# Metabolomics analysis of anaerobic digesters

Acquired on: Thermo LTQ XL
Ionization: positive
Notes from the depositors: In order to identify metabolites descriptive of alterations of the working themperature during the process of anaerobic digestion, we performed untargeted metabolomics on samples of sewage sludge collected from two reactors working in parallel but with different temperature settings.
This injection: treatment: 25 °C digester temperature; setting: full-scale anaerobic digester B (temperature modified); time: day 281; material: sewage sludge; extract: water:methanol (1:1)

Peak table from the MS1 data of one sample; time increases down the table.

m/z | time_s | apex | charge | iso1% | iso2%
526.517 | 38 | 9.3e3 | - | - | -
286.143 | 38 | 8.8e3 | - | - | -
336.310 | 39 | 1.1e5 | 1 | 16 | -
291.252 | 39 | 1.9e4 | - | - | -
540.533 | 39 | 1.5e4 | 1 | 39 | -
228.961 | 39 | 1.4e4 | - | - | -
480.424 | 39 | 1.3e4 | - | - | -
538.518 | 39 | 1.2e4 | - | - | -
322.295 | 39 | 8.3e3 | - | - | -
133.027 | 39 | 8.2e3 | - | - | -
357.310 | 39 | 1.8e5 | 1 | 14 | -
432.237 | 39 | 1.3e5 | 1 | 19 | -
415.211 | 39 | 1.0e5 | 1 | 23 | -
466.409 | 39 | 3.8e4 | 1 | 24 | -
308.279 | 39 | 2.2e4 | - | - | -
524.450 | 39 | 2.1e4 | - | - | -
249.205 | 39 | 1.6e4 | - | - | -
453.166 | 39 | 1.2e4 | - | - | -
473.263 | 39 | 9.6e3 | - | - | -
281.101 | 39 | 9.2e3 | - | - | -
554.550 | 39 | 8.9e3 | - | - | -
425.135 | 40 | 5.6e4 | 1 | 18 | -
394.352 | 40 | 5.5e4 | 1 | 19 | -
445.232 | 40 | 4.5e4 | 1 | 28 | -
408.367 | 40 | 4.3e4 | - | - | -
216.159 | 40 | 2.8e4 | - | - | -
314.093 | 40 | 2.1e4 | - | - | -
474.247 | 40 | 1.8e4 | - | - | -
293.104 | 40 | 1.6e4 | - | - | -
315.231 | 40 | 1.6e4 | 1 | 25 | -
233.153 | 40 | 1.1e4 | - | - | -
235.153 | 40 | 9.6e3 | - | - | -
453.397 | 40 | 9.1e3 | - | - | -
209.153 | 40 | 9.0e3 | - | - | -
291.216 | 40 | 8.7e3 | - | - | -
105.069 | 40 | 8.5e3 | - | - | -
380.336 | 41 | 1.0e5 | 1 | 23 | -
363.310 | 41 | 4.6e4 | - | - | -
130.159 | 41 | 1.4e4 | - | - | -
319.263 | 41 | 1.2e4 | - | - | -
326.305 | 41 | 1.1e4 | - | - | -
582.544 | 41 | 8.2e3 | - | - | -
228.195 | 42 | 7.9e4 | 1 | 8 | -
298.273 | 42 | 5.2e4 | 1 | 13 | -
570.544 | 42 | 2.9e4 | 1 | 58 | -
300.289 | 42 | 2.5e4 | - | - | -
556.528 | 42 | 2.5e4 | 1 | 31 | -
584.559 | 42 | 2.1e4 | 1 | 47 | -
301.252 | 42 | 1.1e4 | - | - | -
401.265 | 42 | 9.2e3 | - | - | -
305.268 | 42 | 9.1e3 | - | - | -
317.247 | 43 | 3.5e4 | 1 | 17 | -
237.102 | 43 | 2.6e4 | - | - | -
352.305 | 43 | 2.4e4 | - | - | -
221.174 | 43 | 1.9e4 | - | - | -
279.216 | 43 | 1.2e4 | - | - | -
286.273 | 43 | 1.2e4 | - | - | -
582.492 | 43 | 9.5e3 | - | - | -
207.159 | 44 | 1.5e5 | 1 | 8 | -
243.170 | 44 | 1.0e5 | - | - | -
224.185 | 44 | 3.8e4 | - | - | -
510.435 | 44 | 2.7e4 | 1 | 28 | -
286.119 | 44 | 1.6e4 | - | - | -
568.477 | 44 | 1.5e4 | - | - | -
214.180 | 44 | 1.4e4 | - | - | -
245.115 | 44 | 8.2e3 | - | - | -
211.132 | 44 | 8.0e3 | - | - | -
244.227 | 45 | 5.0e4 | - | - | -
438.378 | 45 | 4.8e4 | 1 | 36 | -
452.393 | 45 | 3.9e4 | - | - | -
231.159 | 45 | 2.3e4 | - | - | -
249.169 | 45 | 2.1e4 | - | - | -
335.278 | 45 | 1.7e4 | - | - | -
424.363 | 46 | 1.5e5 | - | - | -
324.237 | 46 | 2.9e4 | - | - | -
272.222 | 46 | 2.7e4 | - | - | -
83.060 | 46 | 1.9e4 | - | - | -
227.164 | 46 | 1.1e4 | - | - | -
115.075 | 46 | 1.1e4 | - | - | -
371.298 | 46 | 1.0e4 | - | - | -
162.946 | 46 | 9.5e3 | - | - | -
225.148 | 46 | 9.4e3 | - | - | -
88.075 | 47 | 2.7e5 | - | - | -
144.982 | 47 | 8.9e4 | - | - | -
502.373 | 47 | 7.6e4 | - | - | -
286.237 | 47 | 7.5e4 | - | - | -
490.351 | 47 | 6.5e4 | - | - | -
159.043 | 47 | 4.4e4 | - | - | -
396.331 | 47 | 3.7e4 | - | - | -
146.980 | 47 | 3.0e4 | - | - | -
142.016 | 47 | 1.9e4 | - | - | -
172.133 | 47 | 1.6e4 | - | - | -
111.066 | 47 | 1.1e4 | - | - | -
202.043 | 47 | 9.7e3 | - | - | -
200.164 | 47 | 7.9e3 | - | - | -
251.185 | 48 | 3.9e5 | - | - | -
64.015 | 48 | 3.8e5 | - | - | -
288.253 | 48 | 3.2e5 | 1 | 12 | -
482.404 | 48 | 1.0e5 | 1 | 25 | -
316.284 | 48 | 6.3e4 | - | - | -
496.420 | 48 | 5.3e4 | - | - | -
382.279 | 48 | 3.2e4 | - | - | -
440.321 | 48 | 2.8e4 | - | - | -
498.362 | 48 | 2.2e4 | - | - | -
554.461 | 48 | 2.1e4 | - | - | -
273.167 | 48 | 2.1e4 | - | - | -
137.071 | 48 | 1.6e4 | - | - | -
556.404 | 48 | 1.6e4 | - | - | -
296.258 | 48 | 1.3e4 | - | - | -
59.060 | 49 | 4.0e5 | - | - | -
297.242 | 49 | 2.2e5 | - | - | -
269.211 | 49 | 2.2e5 | - | - | -
295.226 | 49 | 2.1e5 | - | - | -
193.143 | 49 | 1.9e5 | - | - | -
512.414 | 49 | 1.4e5 | - | - | -
309.227 | 49 | 1.2e5 | - | - | -
293.211 | 49 | 1.2e5 | - | - | -
311.221 | 49 | 1.2e5 | - | - | -
442.337 | 49 | 1.1e5 | - | - | -
468.388 | 49 | 9.2e4 | - | - | -
384.295 | 49 | 9.1e4 | - | - | -
500.378 | 49 | 9.0e4 | - | - | -
526.430 | 49 | 8.4e4 | - | - | -
558.420 | 49 | 7.5e4 | - | - | -
330.263 | 49 | 5.9e4 | - | - | -
324.069 | 49 | 5.6e4 | - | - | -
313.237 | 49 | 5.0e4 | - | - | -
367.268 | 49 | 4.7e4 | - | - | -
540.446 | 49 | 4.4e4 | - | - | -
546.399 | 49 | 4.3e4 | 1 | 29 | -
674.504 | 49 | 3.8e4 | - | - | -
440.358 | 49 | 3.5e4 | - | - | -
331.208 | 49 | 2.2e4 | - | - | -
614.446 | 49 | 1.3e4 | - | - | -
215.175 | 49 | 1.7e5 | - | - | -
556.440 | 49 | 1.0e5 | - | - | -
616.462 | 49 | 6.3e4 | - | - | -
114.091 | 49 | 5.0e4 | - | - | -
614.482 | 49 | 5.0e4 | - | - | -
244.190 | 49 | 4.1e4 | - | - | -
732.547 | 49 | 3.9e4 | - | - | -
790.587 | 49 | 3.3e4 | - | - | -
223.154 | 49 | 2.9e4 | - | - | -
391.283 | 49 | 1.8e4 | - | - | -
96.044 | 49 | 1.8e4 | - | - | -
242.175 | 49 | 1.7e4 | - | - | -
66.149 | 49 | 1.4e4 | - | - | -
213.159 | 49 | 9.1e3 | - | - | -
60.044 | 50 | 3.7e5 | - | - | -
287.116 | 50 | 5.0e4 | 1 | 21 | -
319.226 | 50 | 3.1e4 | - | - | -
165.112 | 50 | 1.8e4 | - | - | -
246.206 | 50 | 1.7e4 | - | - | -
267.179 | 50 | 1.5e4 | - | - | -
301.216 | 50 | 1.2e4 | - | - | -
290.268 | 51 | 1.9e5 | - | - | -
304.299 | 51 | 1.1e5 | 1 | 27 | -
258.242 | 51 | 9.0e4 | - | - | -
326.377 | 51 | 8.7e4 | 1 | 22 | -
330.311 | 51 | 3.8e4 | - | - | -
118.086 | 51 | 2.9e4 | - | - | -
181.028 | 51 | 1.7e4 | - | - | -
268.097 | 51 | 1.5e4 | - | - | -
165.109 | 51 | 1.5e4 | - | - | -
308.095 | 51 | 1.4e4 | - | - | -
192.141 | 51 | 1.3e4 | - | - | -
140.001 | 51 | 1.2e4 | - | - | -
399.357 | 51 | 9.3e3 | - | - | -
406.202 | 52 | 3.4e5 | 1 | 19 | 4
242.284 | 52 | 2.1e5 | 1 | 13 | -
358.367 | 52 | 2.3e4 | - | - | -
332.330 | 52 | 1.7e4 | - | - | -
270.315 | 52 | 1.3e4 | - | - | -
59.061 | 52 | 1.1e4 | - | - | -
101.070 | 53 | 4.3e4 | - | - | -
356.352 | 53 | 1.4e4 | - | - | -
124.086 | 54 | 2.3e4 | - | - | -
123.091 | 56 | 1.1e5 | - | - | -
81.044 | 56 | 1.3e4 | - | - | -
286.118 | 56 | 1.1e4 | - | - | -
74.096 | 57 | 6.5e4 | - | - | -
330.336 | 57 | 2.1e4 | - | - | -
227.175 | 58 | 4.0e4 | - | - | -
372.347 | 58 | 1.5e4 | - | - | -
287.116 | 59 | 3.4e4 | - | - | -
59.059 | 59 | 1.2e4 | - | - | -
302.305 | 59 | 2.4e4 | 1 | 24 | -
370.331 | 60 | 8.2e3 | - | - | -
79.989 | 61 | 2.0e5 | - | - | -
95.060 | 62 | 8.5e3 | - | - | -
244.263 | 62 | 7.9e3 | - | - | -
144.047 | 63 | 1.2e4 | - | - | -
122.096 | 63 | 1.1e4 | - | - | -
318.300 | 63 | 9.6e3 | - | - | -
713.066 | 64 | 2.1e5 | - | - | -
391.283 | 64 | 1.1e4 | - | - | -
230.247 | 64 | 1.1e4 | - | - | -
230.046 | 65 | 1.5e4 | - | - | -
196.066 | 65 | 9.6e3 | - | - | -
710.069 | 66 | 8.2e3 | - | - | -
